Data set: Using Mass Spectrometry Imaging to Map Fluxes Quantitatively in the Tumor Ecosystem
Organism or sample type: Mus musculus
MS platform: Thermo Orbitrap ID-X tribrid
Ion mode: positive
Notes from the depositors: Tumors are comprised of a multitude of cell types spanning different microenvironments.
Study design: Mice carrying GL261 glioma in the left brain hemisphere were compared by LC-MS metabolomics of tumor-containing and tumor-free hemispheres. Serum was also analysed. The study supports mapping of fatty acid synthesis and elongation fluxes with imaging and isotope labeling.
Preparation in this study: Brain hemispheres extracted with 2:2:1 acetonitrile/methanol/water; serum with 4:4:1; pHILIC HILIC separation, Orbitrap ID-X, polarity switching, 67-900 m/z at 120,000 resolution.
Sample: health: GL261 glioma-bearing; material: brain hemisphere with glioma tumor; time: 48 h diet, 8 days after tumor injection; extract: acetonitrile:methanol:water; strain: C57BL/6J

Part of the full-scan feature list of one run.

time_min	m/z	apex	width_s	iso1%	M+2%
7.23	450.019	2.6e4	13	-	-
7.23	146.116	2.0e4	17	-	-
7.23	158.154	1.8e4	28	-	-
7.23	639.125	1.1e4	13	-	-
7.23	121.086	8.9e3	13	-	-
7.23	215.103	8.8e3	11	-	-
7.23	134.045	7.0e3	15	-	-
7.23	152.071	6.4e3	28	-	-
7.23	488.003	6.0e3	15	-	-
7.23	476.827	5.0e3	15	-	-
7.23	101.071	4.7e3	19	-	-
7.23	126.022	4.7e3	34	-	-
7.23	665.947	4.3e3	9	-	-
7.23	120.966	4.3e3	19	-	-
7.23	745.913	4.2e3	9	-	-
7.23	519.869	3.8e3	11	-	-
7.23	506.014	3.3e3	13	-	-
7.23	269.107	2.6e3	17	-	-
7.27	112.051	4.6e4	23	-	-
7.27	80.049	2.3e4	119	-	-
7.27	299.970	2.0e4	21	-	-
7.27	164.008	1.9e4	15	-	-
7.27	90.091	1.6e4	38	-	-
7.27	173.478	1.5e4	7	-	-
7.27	396.861	9.3e3	13	-	-
7.27	567.970	8.6e3	11	-	-
7.27	465.078	6.9e3	7	-	-
7.27	188.070	6.8e3	28	-	-
7.27	439.903	5.9e3	13	-	-
7.27	166.086	5.3e3	17	-	-
7.27	239.135	3.0e3	15	-	-
7.27	332.331	2.9e3	19	-	-
7.30	97.028	1.1e4	15	-	-
7.30	116.071	1.0e4	25	-	-
7.30	358.876	8.7e3	19	-	-
7.30	106.052	6.3e3	15	-	-
7.30	103.075	6.2e3	17	-	-
7.30	253.008	5.6e3	9	-	-
7.30	240.142	5.1e3	26	-	-
7.30	271.105	4.2e3	19	-	-
7.30	155.070	3.3e3	25	-	-
7.30	84.081	2.8e3	40	-	-
7.33	401.919	1.1e4	13	-	-
7.33	93.045	9.8e3	30	-	-
7.33	86.096	9.5e3	7	-	-
7.33	278.910	8.5e3	17	-	-
7.33	74.060	6.3e3	21	-	-
7.33	99.055	6.2e3	36	-	-
7.33	219.098	6.2e3	7	-	-
7.33	179.048	5.8e3	15	-	-
7.33	418.843	4.6e3	11	-	-
7.33	357.055	3.8e3	7	-	-
7.33	159.113	3.5e3	34	-	-
7.33	359.936	3.0e3	7	-	-
7.33	246.156	2.6e3	11	-	-
7.33	244.093	1.9e3	19	-	-
7.36	171.113	5.8e4	138	10	-
7.36	198.097	5.1e4	9	-	-
7.36	120.066	2.1e4	30	-	-
7.36	216.087	2.0e4	9	-	-
7.36	190.107	1.7e4	9	-	-
7.36	102.055	1.4e4	21	-	-
7.36	114.091	1.1e4	26	-	-
7.36	148.059	1.0e4	17	-	-
7.36	256.928	1.0e4	23	-	-
7.36	176.962	9.7e3	11	-	-
7.36	106.050	9.5e3	11	-	-
7.36	316.895	9.2e3	15	-	-
7.36	142.948	8.8e3	11	-	-
7.36	422.123	8.6e3	7	-	-
7.36	205.082	8.0e3	9	-	-
7.36	132.102	7.9e3	28	-	-
7.36	321.952	7.9e3	17	-	-
7.36	220.004	7.7e3	17	-	-
7.36	219.027	7.7e3	11	-	-
7.36	247.042	7.4e3	9	-	-
7.36	134.045	6.9e3	19	-	-
7.36	293.084	5.8e3	7	-	-
7.36	261.037	5.5e3	7	-	-
7.36	110.060	5.2e3	24	-	-
7.36	125.107	4.4e3	131	-	-
7.36	393.831	3.9e3	25	-	-
7.36	126.066	3.5e3	34	-	-
7.36	221.077	3.3e3	17	-	-
7.36	487.166	3.3e3	17	-	-
7.36	343.012	2.7e3	13	-	-
7.36	204.089	2.3e3	7	-	-
7.39	383.116	6.0e4	11	13	-
7.39	262.051	5.7e4	17	6	-
7.39	203.050	1.9e4	11	-	-
7.39	283.019	1.7e4	9	-	-
7.39	145.134	1.4e4	9	-	-
7.39	121.086	9.4e3	9	-	-
7.39	281.030	8.4e3	7	-	-
7.39	100.076	6.7e3	15	-	-
7.39	243.026	6.5e3	25	-	-
7.39	131.118	6.5e3	9	-	-
7.39	186.078	6.4e3	30	-	-
7.39	132.056	6.0e3	33	-	-
7.39	133.063	4.9e3	46	-	-
7.39	319.063	3.5e3	15	-	-
7.39	190.067	2.2e3	23	-	-
7.39	240.925	2.1e3	15	-	-
7.42	562.155	1.5e4	11	-	-
7.42	389.132	1.3e4	11	-	-
7.42	316.904	5.9e3	25	-	-
7.42	757.090	5.3e3	8	-	-
7.42	109.028	4.7e3	9	-	-
7.42	605.011	4.2e3	8	-	-
7.42	194.117	3.8e3	84	-	-
7.42	338.876	3.6e3	11	-	-
7.42	440.825	2.6e3	15	-	-
7.42	313.119	2.2e3	17	-	-
7.42	151.087	2.2e3	19	-	-
7.42	111.074	2.0e3	10	-	-
7.45	123.055	3.2e4	136	-	-
7.45	156.075	2.9e4	15	-	-
7.45	130.159	1.8e4	27	-	-
7.45	324.053	1.6e4	8	-	-
7.45	522.203	1.1e4	21	-	-
7.45	277.053	1.1e4	11	-	-
7.45	588.087	7.1e3	8	-	-
7.45	106.086	6.0e3	10	-	-
7.45	507.034	6.0e3	8	-	-
7.45	123.080	5.7e3	29	-	-
7.45	380.858	5.1e3	25	-	-
7.45	254.939	4.6e3	23	-	-
7.45	200.128	4.2e3	23	-	-
7.45	129.102	3.4e3	36	-	-
7.45	80.024	3.3e3	65	-	-
7.45	185.990	3.2e3	19	-	-
7.45	198.943	3.2e3	13	-	-
7.45	120.081	3.0e3	50	-	-
7.45	142.086	2.6e3	30	-	-
7.45	365.207	2.6e3	38	-	-
7.45	275.037	2.3e3	15	-	-
7.45	158.081	2.3e3	17	-	-
7.48	346.041	3.1e4	12	-	-
7.48	105.045	2.5e4	132	-	-
7.48	191.066	1.8e4	10	-	-
7.48	469.050	1.7e4	10	-	-
7.48	145.134	1.2e4	25	-	-
7.48	142.948	1.1e4	14	-	-
7.48	230.186	1.0e4	13	-	-
7.48	123.100	9.7e3	29	-	-
7.48	300.892	9.4e3	17	-	-
7.48	74.096	7.7e3	30	-	-
7.48	262.140	6.6e3	13	-	-
7.48	338.886	5.4e3	15	-	-
7.48	325.113	5.4e3	21	-	-
7.48	481.117	5.0e3	13	-	-
7.48	340.028	4.7e3	25	-	-
7.48	356.887	4.5e3	19	-	-
7.48	151.061	4.4e3	25	-	-
7.48	189.123	4.3e3	55	-	-
7.48	285.121	3.9e3	31	-	-
7.48	360.858	3.7e3	10	-	-
7.48	206.055	2.9e3	13	-	-
7.48	252.144	2.4e3	28	-	-
7.48	210.133	2.2e3	13	-	-
7.48	101.107	2.1e3	17	-	-
7.48	141.066	2.0e3	19	-	-
7.48	400.244	2.0e3	13	-	-
7.52	631.150	2.4e4	10	20	-
7.52	138.091	1.8e4	46	-	-
7.52	124.087	8.8e3	27	-	-
7.52	132.102	8.1e3	35	-	-
7.52	527.158	8.1e3	15	-	-
7.52	144.101	7.7e3	6	-	-
7.52	298.097	7.6e3	15	-	-
7.52	137.046	5.5e3	17	-	-
7.52	182.190	3.9e3	30	-	-
7.52	151.096	3.7e3	80	-	-
7.52	108.081	3.1e3	19	-	-
7.55	95.060	1.1e4	40	-	-
7.55	157.080	8.7e3	15	-	-
7.55	88.076	8.3e3	25	-	-
7.55	304.161	6.3e3	12	-	-
7.55	237.016	5.4e3	8	-	-
7.55	320.079	4.7e3	8	-	-
7.55	91.054	4.2e3	53	-	-
7.55	298.902	3.0e3	8	-	-
7.58	245.057	3.4e4	12	-	-
7.58	104.037	2.3e4	117	-	-
7.58	219.005	1.9e4	10	-	-
7.58	220.925	1.2e4	17	-	-
7.58	313.029	1.1e4	10	-	-
7.58	88.022	1.0e4	10	-	-
7.58	250.093	9.2e3	14	-	-
7.58	273.037	8.3e3	12	-	-
7.58	226.180	6.4e3	125	-	-
7.58	235.004	6.2e3	8	-	-
7.58	131.118	6.1e3	15	-	-
7.58	128.953	6.1e3	17	-	-
7.58	106.052	5.7e3	21	-	-
7.58	109.076	5.3e3	42	-	-
7.58	343.040	4.8e3	10	-	-
7.58	233.145	4.6e3	10	-	-
7.58	223.070	4.2e3	10	-	-
7.58	112.087	3.4e3	25	-	-
7.61	278.994	4.0e4	12	-	-
7.61	144.102	3.3e4	10	-	-
7.61	276.155	2.6e4	12	13	-
7.61	280.990	1.6e4	14	-	-
7.61	303.048	1.4e4	12	-	-
7.61	134.027	1.0e4	10	-	-
7.61	267.039	6.1e3	10	-	-
7.61	163.133	5.5e3	72	-	-
7.61	300.976	4.4e3	12	-	-
7.61	195.123	4.3e3	121	-	-
7.61	290.085	4.3e3	10	-	-
7.61	149.023	4.2e3	27	-	-
7.61	90.021	4.0e3	60	-	-
7.61	154.061	3.1e3	58	-	-
7.61	75.010	2.6e3	10	-	-
7.65	212.092	5.6e4	12	-	-
7.65	589.044	4.7e4	14	17	-
7.65	245.027	3.5e4	12	-	-
7.65	152.055	2.8e4	14	-	-
7.65	268.104	2.3e4	62	-	-
7.65	405.001	1.9e4	8	-	-
7.65	173.478	1.7e4	27	-	-
7.65	240.071	7.7e3	10	-	-
7.65	502.986	6.0e3	10	-	-
7.65	261.001	5.4e3	12	-	-
7.65	219.134	5.1e3	8	-	-
7.65	198.124	4.2e3	62	-	-
7.65	147.113	3.8e3	71	-	-
7.65	605.018	3.6e3	10	-	-
7.65	257.149	3.2e3	40	-	-
7.65	233.914	2.4e3	17	-	-
7.68	567.062	2.2e4	12	-	-
7.68	173.477	1.7e4	23	-	-
7.68	611.026	1.2e4	14	-	-
7.68	124.087	1.0e4	21	-	-
7.68	185.077	1.0e4	12	-	-
7.68	97.028	8.5e3	12	-	-
7.68	274.971	5.5e3	8	-	-
7.68	106.053	5.2e3	21	-	-
7.68	115.070	2.7e3	21	-	-
7.71	170.092	1.7e4	34	-	-
7.71	522.009	7.7e3	10	-	-
7.71	72.081	6.4e3	29	-	-
7.71	665.583	5.3e3	75	-	-
7.71	74.060	4.6e3	12	-	-
7.71	250.051	4.4e3	33	-	-
7.71	505.084	3.7e3	8	-	-
7.71	290.145	2.8e3	10	-	-
7.71	147.984	2.3e3	17	-	-
7.74	212.092	5.1e4	14	-	-
7.74	427.095	2.0e4	16	-	-
7.74	93.045	1.5e4	25	-	-
7.74	121.086	1.1e4	29	-	-
7.74	123.964	8.8e3	37	-	-
7.74	540.029	8.2e3	10	-	-
7.74	152.071	7.0e3	35	-	-
7.74	153.060	6.3e3	10	-	-
7.74	170.117	5.1e3	44	-	-
7.74	565.973	4.6e3	10	-	-
7.74	581.986	3.9e3	8	-	-
7.74	91.016	3.3e3	8	-	-
7.74	427.378	2.8e3	46	-	-
7.74	213.070	2.8e3	14	-	-
7.74	85.040	2.5e3	50	-	-
7.77	727.123	5.4e4	10	-	-
7.77	442.043	3.8e4	10	12	-
7.77	408.029	3.2e4	10	-	-
7.77	234.077	2.5e4	52	-	-
7.77	464.025	1.9e4	12	-	-
7.77	158.154	1.8e4	21	-	-
7.77	749.105	1.5e4	10	-	-
7.77	157.080	1.4e4	16	-	-
7.77	402.021	1.2e4	12	-	-
7.77	308.085	9.0e3	25	-	-
7.77	152.055	8.9e3	29	-	-
7.77	506.006	8.3e3	10	-	-
7.77	106.086	8.3e3	17	-	-
7.77	88.076	8.0e3	16	-	-
7.77	100.076	7.8e3	12	-	-
7.77	103.075	7.1e3	33	-	-
7.77	543.991	6.7e3	12	-	-
7.77	562.011	5.9e3	12	-	-
7.77	107.060	5.0e3	52	-	-
7.77	132.066	4.8e3	33	-	-
7.77	430.011	4.7e3	8	-	-
7.77	232.140	4.7e3	17	-	-
7.77	408.107	4.3e3	8	-	-
7.77	153.041	4.2e3	8	-	-
7.77	191.091	4.0e3	83	-	-
7.77	575.153	3.9e3	10	-	-
7.77	115.050	2.6e3	29	-	-
7.77	198.149	2.4e3	17	-	-
7.81	88.111	3.7e4	17	-	-
7.81	538.083	1.4e4	10	-	-
7.81	95.060	1.2e4	19	-	-
7.81	128.953	9.5e3	8	-	-
7.81	131.118	8.3e3	17	-	-
7.81	111.055	6.7e3	29	-	-
7.81	188.070	5.8e3	27	-	-
7.81	424.003	3.8e3	8	-	-
7.81	128.082	3.5e3	40	-	-
7.81	188.176	3.2e3	48	-	-
7.84	110.070	2.1e4	12	-	-
7.84	213.073	2.0e4	50	12	-
7.84	194.988	7.9e3	10	-	-
7.84	86.096	5.3e3	27	-	-
7.84	111.075	4.4e3	23	-	-
7.84	357.123	4.3e3	25	-	-
7.84	164.930	4.2e3	41	-	-
7.84	689.211	3.3e3	12	-	-
7.84	617.947	3.3e3	14	-	-
7.84	277.089	3.1e3	43	-	-
7.84	158.081	3.0e3	23	-	-
7.84	193.133	2.8e3	79	-	-
7.87	422.036	2.9e4	8	-	-
7.87	426.991	2.3e4	10	-	-
7.87	448.973	6.8e3	8	-	-
7.87	72.081	6.8e3	10	-	-
7.87	278.125	5.1e3	14	-	-
7.87	330.073	4.3e3	39	-	-
7.87	464.976	4.1e3	8	-	-
7.87	667.229	3.8e3	14	-	-
7.87	316.904	2.7e3	14	-	-
7.90	283.019	3.4e4	10	-	-
7.90	243.074	2.0e4	16	-	-
7.90	158.154	1.5e4	12	-	-
7.90	93.040	1.5e4	27	-	-
7.90	299.085	1.1e4	10	-	-
7.90	305.001	9.9e3	10	-	-
7.90	360.996	8.7e3	10	-	-
7.90	265.056	8.0e3	16	-	-
7.90	339.014	7.9e3	10	-	-
7.90	115.087	5.9e3	33	-	-
7.90	74.060	4.8e3	29	-	-
7.90	684.256	4.4e3	17	-	-
7.90	84.081	4.1e3	43	-	-
7.90	173.081	3.3e3	10	-	-
7.90	127.087	3.0e3	65	-	-
7.94	710.221	1.8e4	8	-	-
7.94	130.159	1.7e4	18	-	-
7.94	103.131	1.3e4	23	-	-
7.94	375.115	9.4e3	10	-	-
7.94	87.044	9.3e3	8	-	-
7.94	303.032	9.2e3	8	-	-
7.94	99.055	6.8e3	45	-	-
7.94	100.076	6.1e3	16	-	-
7.94	145.097	4.1e3	20	-	-
7.94	82.048	3.8e3	10	-	-
7.97	529.972	3.3e4	12	15	-
7.97	709.935	2.5e4	18	-	-
7.97	567.970	2.0e4	12	-	-
7.97	551.967	1.9e4	12	-	-
7.97	170.092	1.9e4	23	-	-
7.97	263.087	1.5e4	25	-	-
7.97	589.010	1.5e4	10	-	-
7.97	145.134	1.4e4	14	-	-
7.97	589.952	1.3e4	12	-	-
7.97	90.091	1.2e4	12	-	-
7.97	621.444	1.2e4	16	-	-
7.97	828.089	1.2e4	16	-	-
7.97	551.954	8.8e3	10	-	-
7.97	545.950	8.1e3	8	-	-
7.97	242.637	7.7e3	8	-	-
7.97	111.055	6.0e3	25	-	-
7.97	160.097	5.7e3	69	-	-
7.97	97.991	4.7e3	69	-	-
7.97	573.949	4.4e3	10	-	-
7.97	611.933	4.3e3	8	-	-
7.97	814.057	4.3e3	14	-	-
7.97	276.196	4.2e3	136	-	-
7.97	570.998	3.9e3	8	-	-
7.97	228.196	2.5e3	62	-	-
8.00	212.092	5.9e4	35	-	-
8.00	744.083	4.1e4	10	19	-
8.00	710.078	2.3e4	10	-	-
8.00	138.091	1.9e4	20	-	-
8.00	95.060	1.2e4	10	-	-
8.00	103.075	7.0e3	10	-	-
8.00	827.922	5.4e3	23	165	-
8.00	157.028	5.2e3	14	-	-
8.00	138.066	3.7e3	73	-	-
8.00	239.135	2.7e3	39	-	-
8.03	127.073	3.8e4	149	-	-
8.03	81.044	1.8e4	19	-	-
8.03	621.319	1.3e4	14	-	-
8.03	484.277	6.3e3	12	-	-
8.03	152.057	5.7e3	16	-	-
8.03	132.055	4.9e3	10	-	-
8.03	113.107	4.8e3	43	-	-
8.03	116.002	3.8e3	45	-	-
8.07	259.042	3.1e4	8	-	-
8.07	83.060	3.0e4	54	-	-
8.07	238.038	2.1e4	8	-	-
8.07	621.194	1.2e4	23	-	-
8.07	121.086	9.6e3	19	-	-
8.07	205.118	8.9e3	8	-	-
8.07	124.087	8.4e3	8	-	-
8.07	118.065	5.6e3	56	-	-
8.07	710.507	5.0e3	21	-	-
8.07	115.123	4.3e3	56	-	-
